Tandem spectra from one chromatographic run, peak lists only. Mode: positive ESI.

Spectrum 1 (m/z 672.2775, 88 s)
strong (>30%): 672.2773
medium (5-30%): 472.1613 554.2513 572.2615
weak (<5%): 454.1511 554.1658 573.2640 610.2771 654.2645 655.2479

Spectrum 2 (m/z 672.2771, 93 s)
strong (>30%): 672.2773
medium (5-30%): 472.1609 554.1671 554.2509 572.2613 654.2667
weak (<5%): 231.0976 573.2621 610.2777 655.2490

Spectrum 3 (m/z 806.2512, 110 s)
strong (>30%): 462.1183 488.0975
medium (5-30%): 179.0338 423.1062 424.1133 460.1025 462.0915 489.1003 602.1411 607.1346

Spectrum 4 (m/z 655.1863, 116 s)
strong (>30%): 424.1136 448.1025 462.0930 474.0818
medium (5-30%): 310.0711 420.1077 423.1057 430.0918 446.0869 588.1247

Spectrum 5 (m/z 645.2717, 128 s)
strong (>30%): 161.8167 185.1647 213.1595 229.1182 600.2686 628.2646 645.2797
medium (5-30%): 201.1237 312.1229 629.2652

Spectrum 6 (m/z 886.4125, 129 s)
strong (>30%): 670.3405
medium (5-30%): 195.1126 227.1027 324.1552 409.2442 437.2392 522.2194 551.2815 653.3141 671.3433

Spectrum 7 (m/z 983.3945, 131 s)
strong (>30%): 402.1252 456.1360 588.1886 636.1887 654.1999 654.2662 671.2262 672.2106 767.2838 784.3113

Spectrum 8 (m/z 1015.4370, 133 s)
strong (>30%): 214.1549
medium (5-30%): 169.1335 187.0755 197.1283 368.1077 385.2084 466.2660 484.2761 654.2656 692.2224

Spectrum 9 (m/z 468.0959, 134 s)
strong (>30%): 275.0609 292.0636
medium (5-30%): 230.0811 264.0323 274.0530 276.0644 293.0670 468.0958

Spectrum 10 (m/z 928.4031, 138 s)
strong (>30%): 228.1706
medium (5-30%): 183.1491 211.1440 212.1029 266.1498 284.1603 297.1920 369.2495 379.2343 397.2447

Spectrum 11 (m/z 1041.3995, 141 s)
strong (>30%): 101.0709 244.0927 314.0982 332.1086 359.1198 416.1412 429.1253 474.1464 540.1567 729.2318

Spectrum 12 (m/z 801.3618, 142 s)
strong (>30%): 213.0869 326.1709 686.2991
medium (5-30%): 229.1545 361.1352 441.2340 498.2199 650.2778 668.2884 687.3014

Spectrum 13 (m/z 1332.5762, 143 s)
strong (>30%): 761.2955 862.3461
medium (5-30%): 199.1068 228.1707 326.1702 358.1592 442.1938 554.2823 571.2351 686.2623

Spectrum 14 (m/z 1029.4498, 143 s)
strong (>30%): 228.1706
medium (5-30%): 183.1491 211.1439 284.1602 397.2442 467.1077 480.2813 498.2917
weak (<5%): 229.1743 266.1496

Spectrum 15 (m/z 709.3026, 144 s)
strong (>30%): 279.1338
medium (5-30%): 173.1284 201.1232 280.1373 316.1499 394.1608
weak (<5%): 185.0919 213.0867

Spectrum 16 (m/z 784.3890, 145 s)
strong (>30%): 650.4008
medium (5-30%): 632.3901 633.3937 651.4039 668.4111 686.4218
weak (<5%): 704.4324

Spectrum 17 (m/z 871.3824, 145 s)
strong (>30%): 199.1440 227.1389 228.1706 340.2230 357.2495
medium (5-30%): 155.0814 268.1655 322.2123 339.2388 358.2530

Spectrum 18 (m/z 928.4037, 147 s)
strong (>30%): 211.1439 228.1705
medium (5-30%): 183.1491 212.1028 266.1496 284.1602 297.1918 369.2494 379.2337 397.2442

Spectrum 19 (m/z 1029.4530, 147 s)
strong (>30%): 228.1705
medium (5-30%): 183.1491 211.1439 288.1550 313.1502 339.2390 426.2343 480.2814 498.2914 515.3182

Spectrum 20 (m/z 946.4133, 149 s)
strong (>30%): 228.1706
medium (5-30%): 183.1491 211.1440 212.1028 266.1497 284.1603 297.1918 340.0813 369.2494 397.2443

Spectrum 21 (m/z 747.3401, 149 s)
strong (>30%): 245.0767 374.1192
medium (5-30%): 197.1283 217.0818 227.1752 243.1338 261.1443 356.1087 375.1226 487.2033

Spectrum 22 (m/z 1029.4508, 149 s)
strong (>30%): 228.1706
medium (5-30%): 183.1491 211.1440 288.1551 313.1503 339.2388 385.2079 480.2814 498.2916 515.3182

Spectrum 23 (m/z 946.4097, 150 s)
strong (>30%): 228.1706
medium (5-30%): 183.1491 211.1439 212.1029 266.1497 284.1602 297.1919 340.0814 369.2492 397.2442

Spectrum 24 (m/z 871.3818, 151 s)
strong (>30%): 199.1439 227.1389 228.1705 340.2230 357.2494
medium (5-30%): 155.0814 266.1497 268.1653 322.2122 339.2389

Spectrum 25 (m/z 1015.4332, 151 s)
strong (>30%): 228.1705
medium (5-30%): 183.1490 211.1439 299.1347 339.2388 371.1922 412.2187 456.2815 466.2657 484.2760

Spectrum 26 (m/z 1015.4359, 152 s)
strong (>30%): 228.1706
medium (5-30%): 183.1491 211.1440 274.1396 299.1349 339.2389 371.1923 412.2190 466.2658 484.2762

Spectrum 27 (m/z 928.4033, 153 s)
strong (>30%): 228.1706
medium (5-30%): 183.1491 211.1440 212.1028 266.1497 284.1603 297.1919 369.2493 379.2337 397.2443

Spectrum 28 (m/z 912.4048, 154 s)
strong (>30%): 183.1491 211.1439 268.1653 284.1602 367.0923 577.2291 691.2718 708.2986
medium (5-30%): 285.1920 439.2295

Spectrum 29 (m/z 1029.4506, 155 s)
strong (>30%): 228.1704
medium (5-30%): 183.1490 211.1438 288.1550 313.1502 339.2386 385.2077 480.2812 498.2913 515.3180

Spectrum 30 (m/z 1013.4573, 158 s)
strong (>30%): 183.1492 211.1440 268.1655 577.2291 691.2718 708.2987
medium (5-30%): 480.2816 537.3026 594.2562 709.3010

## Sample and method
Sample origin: Streptomyces sp.
Instrument: Q Exactive
Study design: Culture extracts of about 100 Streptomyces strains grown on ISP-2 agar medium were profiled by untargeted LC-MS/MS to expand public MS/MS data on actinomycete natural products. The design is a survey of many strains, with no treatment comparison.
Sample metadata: medium: ISP-2 agar; material: culture extract; method: C18 reversed phase, positive mode DDA, Q Exactive; extract: methanol; time: 14 days
Dataset: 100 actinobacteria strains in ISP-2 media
